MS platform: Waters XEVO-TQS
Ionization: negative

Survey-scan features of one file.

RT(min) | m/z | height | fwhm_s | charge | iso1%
7.77 | 215.042 | 1.2e6 | 16 | - | -
7.77 | 174.645 | 9.9e5 | 13 | - | -
7.77 | 199.101 | 9.5e5 | 11 | - | -
7.77 | 168.563 | 9.4e5 | 32 | - | -
7.82 | 265.169 | 1.5e6 | 69 | - | -
7.82 | 97.113 | 1.4e6 | 29 | - | -
7.82 | 114.656 | 1.2e6 | 13 | - | -
7.86 | 76.881 | 1.5e6 | 63 | - | -
7.86 | 157.039 | 1.5e6 | 21 | - | -
7.86 | 211.009 | 1.0e6 | 11 | - | -
7.86 | 201.150 | 9.4e5 | 16 | - | -
7.91 | 77.073 | 1.5e6 | 34 | - | -
7.91 | 224.773 | 1.3e6 | 37 | - | -
7.91 | 265.361 | 1.0e6 | 13 | - | -
7.91 | 376.686 | 9.6e5 | 24 | - | -
7.91 | 220.996 | 9.6e5 | 18 | - | -
7.91 | 250.765 | 7.4e5 | 37 | - | -
7.95 | 225.285 | 1.3e6 | 37 | - | -
7.95 | 115.168 | 1.3e6 | 50 | - | -
7.95 | 175.029 | 1.2e6 | 32 | - | -
7.95 | 225.221 | 1.2e6 | 16 | - | -
7.95 | 210.689 | 1.0e6 | 18 | - | -
7.99 | 286.487 | 1.6e6 | 55 | - | -
7.99 | 255.886 | 1.5e6 | 24 | - | -
7.99 | 114.976 | 1.2e6 | 37 | - | -
7.99 | 117.281 | 1.2e6 | 18 | - | -
7.99 | 265.425 | 1.1e6 | 11 | - | -
7.99 | 256.014 | 8.0e5 | 45 | - | -
8.04 | 132.774 | 1.3e6 | 24 | - | -
8.04 | 140.585 | 1.2e6 | 69 | - | -
8.04 | 225.349 | 1.1e6 | 16 | - | -
8.04 | 288.535 | 1.1e6 | 24 | - | -
8.04 | 137.320 | 9.2e5 | 16 | - | -
8.08 | 214.978 | 1.5e6 | 16 | - | -
8.08 | 252.749 | 1.4e6 | 26 | - | -
8.08 | 121.314 | 1.3e6 | 82 | - | -
8.08 | 127.909 | 1.1e6 | 63 | - | -
8.08 | 267.089 | 8.8e5 | 24 | - | -
8.08 | 180.023 | 8.8e5 | 13 | - | -
8.08 | 157.167 | 8.0e5 | 21 | - | -
8.12 | 224.581 | 1.5e6 | 26 | - | -
8.12 | 141.353 | 1.4e6 | 32 | - | -
8.12 | 288.792 | 9.6e5 | 24 | - | -
8.17 | 180.087 | 1.5e6 | 32 | - | -
8.17 | 195.260 | 1.4e6 | 21 | - | -
8.17 | 127.717 | 1.2e6 | 29 | - | -
8.17 | 210.817 | 1.1e6 | 32 | - | -
8.17 | 196.476 | 1.1e6 | 53 | - | -
8.17 | 288.471 | 1.0e6 | 21 | - | -
8.17 | 266.705 | 9.2e5 | 21 | - | -
8.21 | 251.021 | 1.3e6 | 32 | - | -
8.21 | 293.273 | 1.2e6 | 24 | - | -
8.21 | 156.911 | 1.1e6 | 18 | - | -
8.21 | 194.363 | 1.0e6 | 40 | - | -
8.21 | 120.546 | 9.6e5 | 18 | - | -
8.26 | 175.221 | 1.6e6 | 79 | - | -
8.26 | 265.105 | 1.4e6 | 47 | - | -
8.26 | 197.308 | 1.4e6 | 16 | - | -
8.26 | 77.073 | 1.2e6 | 47 | - | -
8.26 | 77.265 | 7.9e5 | 26 | - | -
8.30 | 256.655 | 1.6e6 | 29 | - | -
8.30 | 225.029 | 1.4e6 | 24 | - | -
8.30 | 283.670 | 1.3e6 | 32 | - | -
8.30 | 136.808 | 1.3e6 | 32 | - | -
8.30 | 268.818 | 1.1e6 | 32 | - | -
8.34 | 128.165 | 1.5e6 | 53 | - | -
8.34 | 137.192 | 1.5e6 | 40 | - | -
8.34 | 256.975 | 1.2e6 | 24 | - | -
8.34 | 240.970 | 1.2e6 | 34 | - | -
8.34 | 256.334 | 1.1e6 | 24 | - | -
8.39 | 137.256 | 1.0e6 | 24 | - | -
8.39 | 257.103 | 9.7e5 | 29 | - | -
8.43 | 137.064 | 1.6e6 | 229 | - | -
8.43 | 127.588 | 1.1e6 | 21 | - | -
8.43 | 313.630 | 1.0e6 | 34 | - | -
8.43 | 240.906 | 1.0e6 | 34 | - | -
8.48 | 116.640 | 1.6e6 | 11 | - | -
8.52 | 225.157 | 1.5e6 | 45 | - | -
8.52 | 251.149 | 1.3e6 | 37 | - | -
8.52 | 62.347 | 1.1e6 | 50 | - | -
8.56 | 272.723 | 1.4e6 | 47 | - | -
8.56 | 256.462 | 1.2e6 | 26 | - | -
8.56 | 289.048 | 1.2e6 | 26 | - | -
8.56 | 136.616 | 8.5e5 | 53 | - | -
8.61 | 293.145 | 1.3e6 | 84 | - | -
8.61 | 151.341 | 1.3e6 | 21 | - | -
8.61 | 376.686 | 8.5e5 | 26 | - | -
8.65 | 250.957 | 1.4e6 | 71 | - | -
8.65 | 154.414 | 1.0e6 | 21 | - | -
8.65 | 94.424 | 6.9e5 | 29 | - | -
8.70 | 195.260 | 1.7e6 | 24 | - | -
8.70 | 175.029 | 1.6e6 | 42 | - | -
8.70 | 140.521 | 1.5e6 | 16 | - | -
8.70 | 287.127 | 1.4e6 | 32 | - | -
8.70 | 140.649 | 1.4e6 | 32 | - | -
8.70 | 241.226 | 1.4e6 | 24 | - | -
8.70 | 250.829 | 1.3e6 | 16 | - | -
8.70 | 288.599 | 1.0e6 | 18 | - | -
8.70 | 110.686 | 1.0e6 | 18 | - | -
8.70 | 224.773 | 9.1e5 | 18 | - | -
8.70 | 313.566 | 9.0e5 | 32 | - | -
8.74 | 272.595 | 1.6e6 | 29 | - | -
8.74 | 196.476 | 1.5e6 | 45 | - | -
8.74 | 78.866 | 1.5e6 | 32 | - | -
8.74 | 173.364 | 1.4e6 | 45 | - | -
8.74 | 136.808 | 1.4e6 | 55 | - | -
8.74 | 216.514 | 1.3e6 | 42 | - | -
8.74 | 258.575 | 9.5e5 | 24 | - | -
8.74 | 78.994 | 9.2e5 | 24 | - | -
8.74 | 268.754 | 7.5e5 | 18 | - | -
8.78 | 250.765 | 1.7e6 | 40 | - | -
8.78 | 251.021 | 1.6e6 | 50 | - | -
8.78 | 77.137 | 1.5e6 | 58 | - | -
8.78 | 121.058 | 1.3e6 | 21 | - | -
8.78 | 256.783 | 1.3e6 | 42 | - | -
8.78 | 286.359 | 1.2e6 | 21 | - | -
8.78 | 210.689 | 9.7e5 | 37 | - | -
8.83 | 232.391 | 1.6e6 | 95 | - | -
8.83 | 120.930 | 1.5e6 | 32 | - | -
8.83 | 118.561 | 1.3e6 | 40 | - | -
8.83 | 111.134 | 1.3e6 | 13 | - | -
8.83 | 175.093 | 1.3e6 | 34 | - | -
8.83 | 241.098 | 1.2e6 | 34 | - | -
8.83 | 478.211 | 7.4e5 | 11 | - | -
8.87 | 264.593 | 1.7e6 | 37 | - | -
8.87 | 210.561 | 1.6e6 | 58 | - | -
8.87 | 136.744 | 1.5e6 | 42 | - | -
8.87 | 185.016 | 1.3e6 | 24 | - | -
8.87 | 209.280 | 1.3e6 | 29 | - | -
8.87 | 185.080 | 1.1e6 | 63 | - | -
8.87 | 270.803 | 9.5e5 | 21 | - | -
8.87 | 253.069 | 7.7e5 | 21 | - | -
8.92 | 127.781 | 1.6e6 | 34 | - | -
8.92 | 233.224 | 1.6e6 | 69 | - | -
8.92 | 234.568 | 1.2e6 | 34 | - | -
8.92 | 251.277 | 9.5e5 | 26 | - | -
8.96 | 127.973 | 1.6e6 | 76 | - | -
8.96 | 210.881 | 1.6e6 | 21 | - | -
8.96 | 135.847 | 1.3e6 | 21 | - | -
9.00 | 194.427 | 1.7e6 | 103 | - | -
9.00 | 121.186 | 1.5e6 | 29 | - | -
9.00 | 272.851 | 1.4e6 | 26 | - | -
9.00 | 272.531 | 9.6e5 | 18 | - | -
9.00 | 115.040 | 8.3e5 | 16 | - | -
9.00 | 195.388 | 7.8e5 | 11 | - | -
9.00 | 272.787 | 7.7e5 | 24 | - | -
9.05 | 174.645 | 1.5e6 | 24 | - | -
9.05 | 117.217 | 1.4e6 | 26 | - | -
9.05 | 76.689 | 1.2e6 | 18 | - | -
9.05 | 337.060 | 9.1e5 | 26 | - | -
9.05 | 136.616 | 9.0e5 | 26 | - | -
9.09 | 114.656 | 1.6e6 | 24 | - | -
9.09 | 292.761 | 1.5e6 | 90 | - | -
9.09 | 287.191 | 1.1e6 | 18 | - | -
9.09 | 210.625 | 1.1e6 | 40 | - | -
9.09 | 293.465 | 9.4e5 | 11 | - | -
9.13 | 287.063 | 1.5e6 | 63 | - | -
9.13 | 258.767 | 1.2e6 | 29 | - | -
9.13 | 252.749 | 1.2e6 | 29 | - | -
9.13 | 250.637 | 9.7e5 | 24 | - | -
9.18 | 451.134 | 1.1e6 | 26 | - | -
9.18 | 289.112 | 8.5e5 | 21 | - | -
9.18 | 252.685 | 8.1e5 | 18 | - | -
9.27 | 114.848 | 1.6e6 | 26 | - | -
9.27 | 120.930 | 1.2e6 | 11 | - | -
9.27 | 288.599 | 1.1e6 | 26 | - | -
9.31 | 77.265 | 1.5e6 | 61 | - | -
9.31 | 286.871 | 1.4e6 | 29 | - | -
9.31 | 184.952 | 1.0e6 | 24 | - | -
9.35 | 451.198 | 1.5e6 | 29 | - | -
9.35 | 210.753 | 1.2e6 | 24 | - | -
9.35 | 185.144 | 9.7e5 | 37 | - | -
9.35 | 62.347 | 9.6e5 | 13 | - | -
9.44 | 136.936 | 1.3e6 | 63 | - | -
9.49 | 185.208 | 1.2e6 | 29 | - | -
9.49 | 141.289 | 8.9e5 | 21 | - | -
9.53 | 118.689 | 1.6e6 | 26 | - | -
9.53 | 632.476 | 1.3e6 | 13 | - | -
9.53 | 632.284 | 1.1e6 | 18 | - | -
9.53 | 266.641 | 1.1e6 | 24 | - | -
9.53 | 157.167 | 9.9e5 | 32 | - | -
9.53 | 631.964 | 8.4e5 | 18 | - | -
9.57 | 286.551 | 1.1e6 | 21 | - | -
9.62 | 253.197 | 1.0e6 | 21 | - | -
9.66 | 325.345 | 1.4e6 | 21 | - | -
9.66 | 293.209 | 1.4e6 | 45 | - | -
9.66 | 168.883 | 8.9e5 | 21 | - | -
9.71 | 240.778 | 1.6e6 | 32 | - | -
9.71 | 152.045 | 1.3e6 | 29 | - | -
9.71 | 195.132 | 1.1e6 | 24 | - | -
9.71 | 152.237 | 1.1e6 | 21 | - | -
9.71 | 269.330 | 9.7e5 | 24 | - | -
9.75 | 136.232 | 1.2e6 | 18 | - | -
9.79 | 114.976 | 1.3e6 | 47 | - | -
9.84 | 311.070 | 1.4e6 | 26 | - | -
9.84 | 632.156 | 1.1e6 | 26 | - | -
9.88 | 311.133 | 1.4e6 | 16 | - | -
9.88 | 217.091 | 1.3e6 | 16 | - | -
9.88 | 452.350 | 1.2e6 | 29 | - | -
9.88 | 576.148 | 1.2e6 | 40 | - | -
9.88 | 116.769 | 1.2e6 | 32 | - | -
9.93 | 353.128 | 1.5e6 | 29 | - | -
9.93 | 265.553 | 1.3e6 | 29 | - | -
9.93 | 421.047 | 9.4e5 | 29 | - | -
9.97 | 93.144 | 1.6e6 | 34 | - | -
9.97 | 118.561 | 1.6e6 | 61 | - | -
9.97 | 265.489 | 1.5e6 | 40 | - | -
9.97 | 137.128 | 1.4e6 | 18 | - | -
10.01 | 366.891 | 1.6e6 | 16 | - | -
10.01 | 157.039 | 1.4e6 | 16 | - | -
10.01 | 241.098 | 1.1e6 | 55 | - | -
10.01 | 240.906 | 9.6e5 | 24 | - | -
10.06 | 115.232 | 9.5e5 | 58 | - | -
10.10 | 284.438 | 1.5e6 | 45 | - | -
10.10 | 137.000 | 1.4e6 | 24 | - | -
10.10 | 266.449 | 1.2e6 | 34 | - | -
10.10 | 267.346 | 1.1e6 | 32 | - | -
10.14 | 173.300 | 1.5e6 | 34 | - | -
10.14 | 451.966 | 1.5e6 | 47 | - | -
10.14 | 164.786 | 1.4e6 | 24 | - | -
10.14 | 92.695 | 1.3e6 | 47 | - | -
10.19 | 196.668 | 1.2e6 | 16 | - | -
10.19 | 172.468 | 9.4e5 | 16 | - | -
10.23 | 199.037 | 1.5e6 | 32 | - | -
10.23 | 339.301 | 1.3e6 | 21 | - | -
10.23 | 241.162 | 1.3e6 | 50 | - | -
10.23 | 367.019 | 1.2e6 | 13 | - | -
10.28 | 118.689 | 1.6e6 | 32 | - | -
10.28 | 576.404 | 1.5e6 | 24 | - | -
10.28 | 269.138 | 1.4e6 | 24 | - | -
10.28 | 92.631 | 1.3e6 | 45 | - | -
10.28 | 576.532 | 1.2e6 | 18 | - | -
10.28 | 452.158 | 1.1e6 | 37 | - | -
10.28 | 425.208 | 9.1e5 | 32 | - | -
10.32 | 92.759 | 1.6e6 | 42 | - | -
10.32 | 324.961 | 1.5e6 | 21 | - | -
10.32 | 277.268 | 1.5e6 | 18 | - | -
10.32 | 632.348 | 1.4e6 | 37 | - | -
10.36 | 169.139 | 1.5e6 | 13 | - | -
10.36 | 227.398 | 1.4e6 | 40 | - | -
10.36 | 185.080 | 1.4e6 | 18 | - | -
10.36 | 76.497 | 1.2e6 | 26 | - | -
10.36 | 325.281 | 1.2e6 | 42 | - | -
10.41 | 293.017 | 1.5e6 | 37 | - | -
10.41 | 269.266 | 1.4e6 | 37 | - | -
10.41 | 452.286 | 1.3e6 | 71 | - | -
10.41 | 157.103 | 1.2e6 | 40 | - | -
10.41 | 156.783 | 1.2e6 | 26 | - | -
10.41 | 308.829 | 1.1e6 | 29 | - | -
10.41 | 421.176 | 1.1e6 | 18 | - | -
10.45 | 168.947 | 1.4e6 | 45 | - | -
10.45 | 310.877 | 1.4e6 | 21 | - | -
10.45 | 325.217 | 1.3e6 | 34 | - | -
10.45 | 184.824 | 1.1e6 | 24 | - | -
10.45 | 135.975 | 1.0e6 | 21 | - | -
10.50 | 269.074 | 1.5e6 | 37 | - | -
10.50 | 576.020 | 1.1e6 | 32 | - | -
10.50 | 146.987 | 9.2e5 | 21 | - | -
10.54 | 498.439 | 1.5e6 | 26 | - | -
10.54 | 135.655 | 1.3e6 | 29 | - | -
10.54 | 411.253 | 1.1e6 | 18 | - | -
10.58 | 269.010 | 1.6e6 | 16 | - | -
10.63 | 116.833 | 1.6e6 | 58 | - | -
10.63 | 269.330 | 1.6e6 | 53 | - | -
10.63 | 184.760 | 1.2e6 | 21 | - | -
10.67 | 114.720 | 1.6e6 | 97 | - | -
10.67 | 366.955 | 1.3e6 | 24 | - | -
10.67 | 93.336 | 1.3e6 | 18 | - | -
10.67 | 477.571 | 1.2e6 | 29 | - | -
10.67 | 367.083 | 1.1e6 | 40 | - | -
10.72 | 268.818 | 1.6e6 | 76 | - | -
10.72 | 135.719 | 1.5e6 | 79 | - | -
10.72 | 452.094 | 1.5e6 | 40 | - | -
10.72 | 227.142 | 1.4e6 | 42 | - | -
10.72 | 227.334 | 1.1e6 | 37 | - | -
10.72 | 137.192 | 1.1e6 | 26 | - | -
10.76 | 92.888 | 1.6e6 | 34 | - | -
10.76 | 151.533 | 1.6e6 | 55 | - | -
10.76 | 293.273 | 1.5e6 | 21 | - | -
10.76 | 498.247 | 1.5e6 | 37 | - | -
10.76 | 226.694 | 1.4e6 | 26 | - | -
10.76 | 241.226 | 1.2e6 | 32 | - | -
10.76 | 118.561 | 9.6e5 | 26 | - | -
10.80 | 576.212 | 1.7e6 | 34 | - | -
10.80 | 196.732 | 1.7e6 | 26 | - | -
10.80 | 240.842 | 1.6e6 | 40 | - | -
10.80 | 168.819 | 1.6e6 | 34 | - | -
10.80 | 197.116 | 1.3e6 | 29 | - | -
10.80 | 339.365 | 1.1e6 | 21 | - | -
10.80 | 421.816 | 1.1e6 | 13 | - | -
10.80 | 339.045 | 8.8e5 | 26 | - | -
10.85 | 137.000 | 1.6e6 | 47 | - | -
10.85 | 114.656 | 1.3e6 | 18 | - | -
10.85 | 155.054 | 1.0e6 | 21 | - | -
10.85 | 420.791 | 9.8e5 | 18 | - | -
10.89 | 136.872 | 1.4e6 | 11 | - | -
10.89 | 92.952 | 1.2e6 | 24 | - | -
10.89 | 284.438 | 1.0e6 | 16 | - | -
10.94 | 268.882 | 1.5e6 | 140 | - | -
10.94 | 479.747 | 1.5e6 | 24 | - | -
10.94 | 180.471 | 1.4e6 | 24 | - | -
10.94 | 227.078 | 1.3e6 | 105 | - | -
10.94 | 292.697 | 1.1e6 | 21 | - | -
10.98 | 324.641 | 1.6e6 | 16 | - | -
10.98 | 293.209 | 1.5e6 | 50 | - | -
10.98 | 269.458 | 1.5e6 | 16 | - | -
10.98 | 169.139 | 1.5e6 | 18 | - | -
10.98 | 269.266 | 1.4e6 | 32 | - | -
10.98 | 293.337 | 1.1e6 | 37 | - | -
10.98 | 226.758 | 9.9e5 | 13 | - | -
11.02 | 152.109 | 1.6e6 | 82 | - | -
11.02 | 136.168 | 1.5e6 | 26 | - | -
11.02 | 240.906 | 1.5e6 | 66 | - | -
11.02 | 269.138 | 1.4e6 | 24 | - | -
11.07 | 366.891 | 1.5e6 | 45 | - | -
11.07 | 168.755 | 1.2e6 | 40 | - | -
11.11 | 325.089 | 1.5e6 | 24 | - | -
11.11 | 297.114 | 1.3e6 | 45 | - | -
11.11 | 632.156 | 9.4e5 | 16 | - | -
11.15 | 452.222 | 1.6e6 | 24 | - | -
11.15 | 156.847 | 1.2e6 | 26 | - | -
11.15 | 268.690 | 1.2e6 | 29 | - | -
11.15 | 632.284 | 1.1e6 | 50 | - | -
11.15 | 576.276 | 9.9e5 | 24 | - | -
11.20 | 576.084 | 1.4e6 | 16 | - | -
11.20 | 227.206 | 1.4e6 | 63 | - | -
11.20 | 226.822 | 1.3e6 | 37 | - | -
11.20 | 452.478 | 1.0e6 | 29 | - | -
11.24 | 227.334 | 1.3e6 | 18 | - | -
11.24 | 267.282 | 1.0e6 | 18 | - | -
11.29 | 275.092 | 1.6e6 | 37 | - | -
11.29 | 310.941 | 1.4e6 | 18 | - | -
11.29 | 325.153 | 1.4e6 | 40 | - | -
11.29 | 92.695 | 1.3e6 | 26 | - | -
11.29 | 147.179 | 1.1e6 | 16 | - | -
11.33 | 168.691 | 1.4e6 | 53 | - | -
11.33 | 199.165 | 1.2e6 | 18 | - | -
11.33 | 367.275 | 1.2e6 | 26 | - | -
11.33 | 310.877 | 1.1e6 | 29 | - | -
11.33 | 76.817 | 1.1e6 | 26 | - | -
11.33 | 280.981 | 1.1e6 | 29 | - | -
11.37 | 253.133 | 1.6e6 | 42 | - | -
11.37 | 269.458 | 1.2e6 | 26 | - | -
11.42 | 151.597 | 1.5e6 | 32 | - | -
11.42 | 137.192 | 1.5e6 | 74 | - | -
11.42 | 575.956 | 9.1e5 | 32 | - | -
11.46 | 168.883 | 1.7e6 | 92 | - | -
11.46 | 367.147 | 1.5e6 | 58 | - | -
11.46 | 449.533 | 1.4e6 | 45 | - | -
11.46 | 137.064 | 1.2e6 | 53 | - | -
11.46 | 576.212 | 1.2e6 | 34 | - | -
11.46 | 269.138 | 1.1e6 | 16 | - | -
11.46 | 421.944 | 9.5e5 | 37 | - | -
11.46 | 201.086 | 9.2e5 | 18 | - | -
11.55 | 170.804 | 1.6e6 | 21 | - | -
11.55 | 293.145 | 1.6e6 | 24 | - | -
11.55 | 184.952 | 1.5e6 | 55 | - | -
11.55 | 479.875 | 1.1e6 | 18 | - | -
11.55 | 157.103 | 1.1e6 | 26 | - | -
11.55 | 632.348 | 1.1e6 | 18 | - | -
11.55 | 157.167 | 1.1e6 | 37 | - | -
11.59 | 498.247 | 1.7e6 | 37 | - | -
11.59 | 170.932 | 1.6e6 | 53 | - | -
11.59 | 269.074 | 1.5e6 | 61 | - | -
11.59 | 114.656 | 1.3e6 | 34 | - | -
11.59 | 576.084 | 1.1e6 | 21 | - | -
11.59 | 169.075 | 1.1e6 | 16 | - | -
11.59 | 575.892 | 1.1e6 | 18 | - | -
11.59 | 252.941 | 1.1e6 | 26 | - | -
11.59 | 240.970 | 8.9e5 | 32 | - | -
11.64 | 241.226 | 1.5e6 | 53 | - | -
11.64 | 451.774 | 1.4e6 | 82 | - | -
11.64 | 292.953 | 1.2e6 | 45 | - | -
11.64 | 576.020 | 1.1e6 | 29 | - | -
11.64 | 117.089 | 1.1e6 | 18 | - | -
11.64 | 240.842 | 1.0e6 | 16 | - | -
11.64 | 311.262 | 9.1e5 | 18 | - | -
11.68 | 577.172 | 1.6e6 | 18 | - | -
11.68 | 136.936 | 1.5e6 | 21 | - | -
11.68 | 422.008 | 1.3e6 | 34 | - | -
11.68 | 135.783 | 1.3e6 | 61 | - | -
11.68 | 576.276 | 1.2e6 | 18 | - | -
11.68 | 170.996 | 1.1e6 | 24 | - | -
11.73 | 146.923 | 1.6e6 | 53 | - | -
11.73 | 479.427 | 1.5e6 | 103 | - | -
11.73 | 180.983 | 1.5e6 | 24 | - | -
11.73 | 422.328 | 1.4e6 | 40 | - | -
11.73 | 171.188 | 9.9e5 | 34 | - | -
11.77 | 576.148 | 1.5e6 | 34 | - | -
11.77 | 311.133 | 1.4e6 | 29 | - | -
11.77 | 201.214 | 1.1e6 | 21 | - | -
11.81 | 264.913 | 1.6e6 | 16 | - | -
11.81 | 199.037 | 1.4e6 | 40 | - | -
11.81 | 156.847 | 1.2e6 | 26 | - | -
11.86 | 267.346 | 1.5e6 | 32 | - | -
11.86 | 253.197 | 1.3e6 | 32 | - | -
11.86 | 220.932 | 1.1e6 | 26 | - | -
11.86 | 200.573 | 9.8e5 | 21 | - | -
11.90 | 499.079 | 1.7e6 | 18 | - | -
11.90 | 180.471 | 1.5e6 | 37 | - | -
